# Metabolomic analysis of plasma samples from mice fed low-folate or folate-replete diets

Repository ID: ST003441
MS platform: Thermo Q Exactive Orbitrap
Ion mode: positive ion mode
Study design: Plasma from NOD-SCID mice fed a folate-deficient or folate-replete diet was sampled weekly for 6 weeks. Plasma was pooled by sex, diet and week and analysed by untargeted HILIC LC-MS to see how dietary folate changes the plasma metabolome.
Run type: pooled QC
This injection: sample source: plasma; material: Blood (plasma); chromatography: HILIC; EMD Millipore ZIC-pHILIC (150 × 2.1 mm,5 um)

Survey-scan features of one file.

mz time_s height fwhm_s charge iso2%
806.568 96 5.9e7 17 1 -
783.571 96 3.4e7 17 - -
835.603 96 1.1e7 20 1 15
832.584 96 8.9e6 16 1 -
86.951 96 3.3e6 9 - -
89.618 96 2.9e6 16 - -
87.063 96 1.6e6 16 - -
89.729 96 1.4e6 15 - -
792.588 96 8.7e5 13 1 -
768.588 96 8.6e5 17 1 -
89.616 96 7.9e5 17 - -
828.551 96 6.4e5 17 1 -
87.175 98 1.7e6 6 - -
87.287 98 9.0e5 17 - -
89.842 98 8.4e5 16 - -
758.624 98 6.8e5 16 1 -
87.399 99 4.0e6 9 - -
87.398 99 9.5e5 12 - -
86.950 99 9.0e5 9 - -
770.567 99 6.6e5 18 1 -
758.567 100 1.6e8 18 1 -
786.598 100 8.6e7 22 1 17
782.568 100 6.9e7 18 - -
760.581 100 5.8e7 22 1 10
810.599 100 4.6e7 20 1 30
784.582 100 4.5e7 17 1 -
834.599 100 2.1e7 20 - -
84.285 100 7.8e6 17 - -
780.552 100 6.5e6 17 - -
756.552 100 5.7e6 16 1 -
84.396 100 3.6e6 15 - -
732.553 100 2.3e6 18 1 -
90.066 100 2.2e6 14 - -
84.283 100 2.1e6 17 - -
84.508 100 2.0e6 17 - -
125.000 100 1.9e6 21 - -
87.511 100 1.9e6 22 - -
796.583 100 1.4e6 16 1 -
90.177 100 1.0e6 18 - -
84.620 100 1.0e6 21 - -
92.732 100 9.5e5 18 - -
768.551 100 7.5e5 18 - -
297.082 100 7.5e5 14 - -
798.597 100 7.3e5 15 1 -
393.286 101 1.7e7 16 1 3
376.259 101 1.2e7 16 1 -
772.583 101 2.9e6 18 1 27
734.568 101 2.2e6 22 1 -
223.064 101 1.5e6 15 - -
310.310 101 1.1e6 13 1 -
794.603 101 9.4e5 17 1 -
838.627 101 9.1e5 25 1 -
265.252 101 6.9e5 15 - -
282.279 103 2.5e7 16 1 3
280.263 103 9.9e6 18 1 -
800.614 103 9.5e5 27 - -
811.666 103 9.0e5 31 - -
254.248 103 7.9e5 17 - -
184.073 104 1.2e7 34 1 -
789.616 104 5.2e6 25 1 -
703.573 104 3.8e6 27 1 -
263.237 104 1.6e6 17 1 -
701.558 104 1.3e6 22 1 -
552.403 104 1.1e6 20 1 -
239.164 106 2.7e6 9 1 -
89.060 106 2.3e6 16 - -
256.263 106 1.1e6 21 1 -
569.343 107 7.7e6 20 1 -
585.271 107 1.2e6 14 1 -
344.243 107 6.9e5 12 1 -
538.387 108 8.9e5 22 1 -
502.293 108 8.6e5 20 - -
814.685 108 7.1e5 32 - -
279.232 109 1.0e6 18 - -
566.321 109 7.1e5 22 - -
278.248 109 6.7e5 21 1 -
280.136 110 1.6e6 17 - -
550.387 110 1.6e6 24 - -
548.373 110 1.4e6 20 1 -
316.284 110 7.9e5 14 1 -
253.143 110 7.2e5 9 - -
524.371 111 6.8e7 23 1 5
522.356 111 5.0e7 22 1 -
544.340 111 3.9e7 21 1 -
191.164 111 3.7e7 10 1 1
568.339 111 2.2e7 21 - -
546.356 111 9.4e6 23 1 -
115.112 111 8.7e6 10 1 -
125.071 111 2.0e6 8 - -
228.196 111 1.7e6 23 1 -
298.274 111 1.2e6 16 - -
208.191 111 1.1e6 10 - -
156.138 111 9.6e5 10 - -
520.340 112 1.2e8 22 1 -
542.323 112 3.4e6 23 1 -
173.154 112 2.6e6 12 1 -
510.355 112 2.4e6 21 - -
813.680 112 1.2e6 41 - -
100.076 112 1.1e6 12 - -
478.293 112 1.0e6 21 - -
526.292 112 8.5e5 22 1 -
125.000 114 1.9e6 12 - -
158.154 114 9.3e5 12 - -
613.350 114 7.4e5 10 - -
482.361 114 6.7e5 20 1 -
296.258 115 1.5e6 16 1 -
482.324 115 1.4e6 23 1 -
269.099 115 7.9e5 21 - -
496.340 116 1.5e8 22 1 5
237.148 116 1.4e6 14 1 -
254.211 116 7.3e5 10 - -
518.323 117 3.6e6 23 1 -
251.185 117 7.0e5 9 - -
90.066 117 6.8e5 7 - -
255.159 117 6.6e5 8 - -
238.099 118 8.3e7 14 1 32
494.324 118 5.0e6 20 1 -
454.293 118 7.2e5 20 - -
496.309 118 6.9e5 20 - -
476.306 119 1.7e6 9 1 13
220.089 119 7.8e5 15 - -
511.359 119 6.5e5 21 - -
149.023 121 2.9e6 128 - -
468.308 121 9.6e5 15 1 -
149.117 122 6.6e6 9 1 -
432.280 123 2.4e6 10 1 -
131.107 123 1.2e6 9 - -
207.057 124 1.1e7 15 1 30
125.015 124 6.3e6 14 1 31
388.254 124 4.3e6 8 1 -
179.062 124 2.6e6 15 1 32
343.295 124 1.2e6 13 1 -
208.170 124 6.9e5 8 - -
224.084 125 3.0e7 14 1 31
226.180 125 2.5e7 7 1 -
244.191 125 8.1e6 7 1 -
198.185 125 1.7e6 7 1 -
180.175 125 1.4e6 7 1 -
200.128 125 8.6e5 8 - -
135.102 126 2.0e8 5 1 1
73.065 128 1.8e7 8 1 -
114.091 128 1.4e7 9 1 -
117.091 128 1.4e7 8 1 -
130.086 128 7.4e6 9 1 -
152.128 128 5.4e6 9 1 -
344.228 128 4.8e6 8 1 -
254.094 128 3.8e6 18 1 32
327.201 128 1.8e6 8 1 -
312.218 128 1.2e6 6 - -
89.060 129 2.7e7 7 1 -
144.982 129 2.5e6 37 - -
135.107 129 9.4e5 8 - -
283.175 130 5.9e6 7 1 -
300.201 130 5.2e6 7 1 -
212.165 130 3.3e6 6 1 -
230.175 130 9.1e5 6 - -
136.105 131 1.4e7 12 1 -
248.222 131 4.8e6 9 1 -
346.222 131 1.3e6 9 - -
253.100 131 8.6e5 6 - -
302.196 132 9.6e7 5 1 2
239.149 132 2.0e7 5 1 -
198.149 132 3.5e6 5 1 -
414.131 132 2.7e6 6 1 28
256.175 132 2.5e6 5 - -
192.160 132 1.5e6 7 1 -
188.074 132 1.4e6 5 - -
226.144 132 1.3e6 6 - -
133.086 132 1.2e6 8 - -
222.058 132 1.1e6 5 - -
216.159 132 9.3e5 4 - -
287.233 132 7.8e5 5 - -
102.091 132 7.5e5 5 - -
184.170 132 7.5e5 8 - -
177.112 132 7.2e5 11 - -
218.102 133 6.5e6 9 1 -
124.087 133 3.3e6 36 - -
172.060 133 1.2e6 8 - -
412.209 133 9.4e5 8 - -
402.212 133 7.7e5 6 - -
827.748 133 6.8e5 7 3 -
125.071 135 2.9e6 19 - -
195.123 137 7.3e6 15 1 -
118.086 138 1.0e6 60 - -
222.114 138 8.8e5 23 - -
104.071 138 6.7e5 24 - -
240.079 139 8.7e6 18 1 32
171.113 139 3.2e6 66 - -
125.071 141 3.2e6 38 - -
112.087 141 8.1e5 221 - -
195.057 141 7.4e5 17 1 32
246.206 142 2.8e6 23 1 -
221.111 143 6.2e6 23 - -
95.060 144 1.1e6 80 - -
184.133 145 8.6e5 38 - -
124.087 151 2.6e6 31 - -
194.081 151 2.1e6 29 1 -
151.097 157 3.0e6 17 1 -
73.065 158 2.8e6 20 - -
206.139 162 1.4e6 19 1 -
